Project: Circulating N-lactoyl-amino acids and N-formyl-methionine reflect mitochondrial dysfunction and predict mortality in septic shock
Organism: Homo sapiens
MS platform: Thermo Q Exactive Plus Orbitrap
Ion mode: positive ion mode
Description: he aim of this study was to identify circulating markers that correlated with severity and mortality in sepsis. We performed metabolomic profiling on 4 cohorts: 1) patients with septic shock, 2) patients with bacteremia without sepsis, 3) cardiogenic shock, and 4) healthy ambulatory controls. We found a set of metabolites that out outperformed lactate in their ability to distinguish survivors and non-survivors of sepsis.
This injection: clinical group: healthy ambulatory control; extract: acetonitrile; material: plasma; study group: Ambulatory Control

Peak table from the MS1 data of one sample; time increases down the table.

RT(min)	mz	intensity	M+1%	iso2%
2.20	496.370	3.6e5	32	-
2.20	330.263	2.6e5	25	-
2.20	104.071	2.5e5	-	-
2.20	478.330	2.2e5	-	-
2.20	572.370	2.0e5	39	-
2.20	520.372	1.8e5	-	-
2.20	345.282	1.8e5	-	-
2.20	496.399	1.3e5	-	-
2.20	524.403	1.1e5	-	-
2.20	466.328	9.9e4	-	-
2.20	502.330	8.7e4	-	-
2.20	116.107	8.7e4	-	-
2.20	484.365	5.6e4	-	-
2.20	342.253	4.6e4	-	-
2.20	439.300	3.8e4	-	-
2.20	95.060	3.0e4	-	-
2.22	104.107	5.4e5	-	-
2.22	154.063	9.7e4	-	-
2.22	536.371	6.5e4	-	-
2.22	178.035	4.1e4	-	-
2.22	194.092	4.1e4	-	-
2.24	570.355	7.0e5	-	-
2.24	125.000	4.1e5	-	-
2.24	130.159	3.0e5	-	-
2.24	86.096	2.5e5	-	-
2.24	341.251	1.1e5	-	-
2.24	123.091	9.4e4	-	-
2.24	522.388	7.3e4	-	-
2.24	166.062	7.1e4	-	-
2.24	213.123	6.0e4	-	-
2.24	464.312	5.5e4	-	-
2.24	226.107	4.2e4	-	-
2.24	212.164	4.2e4	-	-
2.24	194.103	3.5e4	-	-
2.26	328.248	6.0e5	-	-
2.26	548.369	3.0e5	41	-
2.26	167.056	8.9e4	-	-
2.26	496.462	8.4e4	-	-
2.26	414.320	6.7e4	-	-
2.26	468.290	4.8e4	-	-
2.26	217.107	4.6e4	-	-
2.26	110.183	4.4e4	-	-
2.26	659.289	4.3e4	-	-
2.26	214.089	4.0e4	-	-
2.28	333.144	5.5e4	-	-
2.28	166.026	5.2e4	-	-
2.28	279.101	5.1e4	-	-
2.28	442.352	4.6e4	-	-
2.28	131.090	4.2e4	-	-
2.28	169.101	3.8e4	-	-
2.28	158.154	3.4e4	-	-
2.30	480.309	5.3e5	31	-
2.30	582.423	4.2e5	-	-
2.30	580.408	3.6e5	27	-
2.30	508.339	3.3e5	40	-
2.30	502.322	6.4e4	-	-
2.30	164.074	6.4e4	-	-
2.30	108.044	5.3e4	-	-
2.30	71.072	4.0e4	-	-
2.30	179.064	3.9e4	-	-
2.30	130.586	3.8e4	-	-
2.30	89.071	3.7e4	-	-
2.30	220.060	3.4e4	-	-
2.32	482.360	8.6e5	-	-
2.32	102.091	3.7e5	-	-
2.32	240.159	2.4e5	22	-
2.32	602.392	2.4e5	28	-
2.32	313.143	2.0e5	-	-
2.32	183.113	1.7e5	-	-
2.32	83.060	1.6e5	-	-
2.32	438.297	1.6e5	-	-
2.32	329.251	1.5e5	18	-
2.32	496.704	1.0e5	-	-
2.32	989.655	1.0e5	-	-
2.32	124.039	4.7e4	-	-
2.32	259.176	3.8e4	-	-
2.32	71.073	3.7e4	-	-
2.32	148.039	3.6e4	-	-
2.32	146.980	3.5e4	-	-
2.32	169.093	3.3e4	-	-
2.32	127.030	3.2e4	-	-
2.32	172.071	3.0e4	-	-
2.34	578.392	8.7e5	35	-
2.34	136.039	6.7e5	8	-
2.34	116.070	4.2e5	-	-
2.34	340.248	3.8e5	-	-
2.34	154.050	3.5e5	-	-
2.34	72.081	2.2e5	-	-
2.34	528.309	2.1e5	50	-
2.34	124.083	1.7e5	-	-
2.34	510.393	1.2e5	37	-
2.34	173.078	9.1e4	-	-
2.34	532.338	6.4e4	-	-
2.34	279.170	6.0e4	-	-
2.34	110.183	5.8e4	-	-
2.34	124.334	5.7e4	-	-
2.34	564.305	5.4e4	-	-
2.34	241.093	5.3e4	-	-
2.34	506.325	4.2e4	-	-
2.34	105.110	4.0e4	-	-
